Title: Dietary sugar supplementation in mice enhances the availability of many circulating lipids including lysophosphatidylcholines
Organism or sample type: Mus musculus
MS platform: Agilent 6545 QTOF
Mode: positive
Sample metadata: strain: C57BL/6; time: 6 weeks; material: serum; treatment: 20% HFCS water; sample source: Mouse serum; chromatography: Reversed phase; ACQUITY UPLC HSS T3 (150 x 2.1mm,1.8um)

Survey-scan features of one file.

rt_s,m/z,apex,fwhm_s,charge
270,1128.7,3.6e2,9,-
271,287.2,5.3e2,8,-
271,679.5,1.0e3,10,-
271,286.3,4.2e2,7,-
271,656.3,3.6e2,9,-
272,573.4,9.9e2,9,-
272,250.1,7.9e2,7,-
272,601.5,7.3e2,16,-
272,456.2,4.9e2,9,-
273,994.5,3.3e2,4,-
273,533.3,1.8e3,9,1
273,383.2,8.3e2,8,-
274,1084.7,5.7e2,14,1
274,672.4,3.2e2,14,-
274,369.1,1.9e3,9,1
274,562.3,1.6e3,9,1
274,655.3,1.1e3,11,-
274,551.8,7.5e2,10,-
274,892.5,3.0e2,7,-
274,470.2,3.0e2,4,-
275,551.3,8.1e2,13,-
275,293.1,5.4e2,9,-
276,412.9,3.6e2,8,-
279,521.7,3.7e2,4,-
279,1040.6,8.2e2,12,1
280,529.3,9.6e2,8,-
280,782.0,3.7e2,5,-
281,529.8,6.7e2,11,-
281,990.7,3.0e2,3,-
281,279.3,8.6e2,5,-
281,283.3,6.6e2,7,-
281,302.3,4.3e2,6,-
282,557.4,1.0e3,14,-
283,936.6,3.6e2,7,-
284,996.6,1.0e3,12,-
284,283.3,7.5e2,2,-
284,400.3,6.5e2,10,-
284,454.3,1.1e3,8,1
285,279.3,8.7e2,3,-
285,313.3,5.6e2,9,-
285,521.7,3.0e2,4,-
285,257.3,3.0e2,3,-
285,997.6,7.3e2,11,-
285,596.4,4.5e2,6,-
285,412.9,3.6e2,4,-
285,1078.8,3.0e2,11,-
286,440.9,5.9e2,50,-
286,507.3,5.0e2,12,-
286,425.2,4.5e2,11,-
286,399.4,3.5e2,7,-
287,507.8,3.6e2,6,-
288,499.3,7.2e2,2,-
288,504.3,4.9e2,5,-
288,610.4,3.2e2,6,-
289,952.6,1.2e3,12,1
289,528.4,3.8e2,6,-
290,185.1,3.6e2,6,-
292,214.9,3.5e2,12,-
292,258.1,3.2e2,4,-
292,892.2,4.5e2,7,-
292,521.3,3.4e2,4,-
293,694.3,1.7e3,7,1
293,478.3,8.4e2,8,-
293,1068.2,3.4e2,6,-
293,239.1,4.6e2,17,-
294,908.6,1.6e3,12,1
294,716.3,4.3e2,15,-
297,407.3,3.6e2,11,-
299,284.3,5.4e2,9,-
299,864.5,1.6e3,11,1
299,458.3,1.3e3,8,1
299,1276.7,3.6e2,6,-
300,528.4,4.5e2,28,-
301,581.4,4.7e2,11,-
302,450.4,3.5e2,5,-
303,1078.8,3.5e2,9,-
303,363.3,4.8e2,18,-
304,820.5,1.5e3,11,-
304,580.4,1.4e3,12,-
304,1320.7,4.2e2,17,-
304,563.6,4.2e2,21,-
305,568.3,4.3e2,7,-
306,427.4,1.1e3,9,-
306,990.7,3.5e2,14,-
306,195.1,5.9e2,18,-
306,688.5,4.9e2,9,-
306,286.3,4.9e2,11,-
307,821.5,7.9e2,11,1
307,746.6,4.0e2,18,-
307,414.3,6.2e2,8,-
307,652.2,4.1e2,7,-
307,151.1,3.9e2,5,-
308,380.3,9.8e2,17,-
308,313.3,6.6e2,5,-
308,381.3,4.1e2,6,-
308,484.4,3.8e2,7,-
309,455.3,1.6e3,8,-
309,312.3,1.1e3,9,-
309,702.5,8.1e2,23,-
309,476.3,8.0e2,7,-
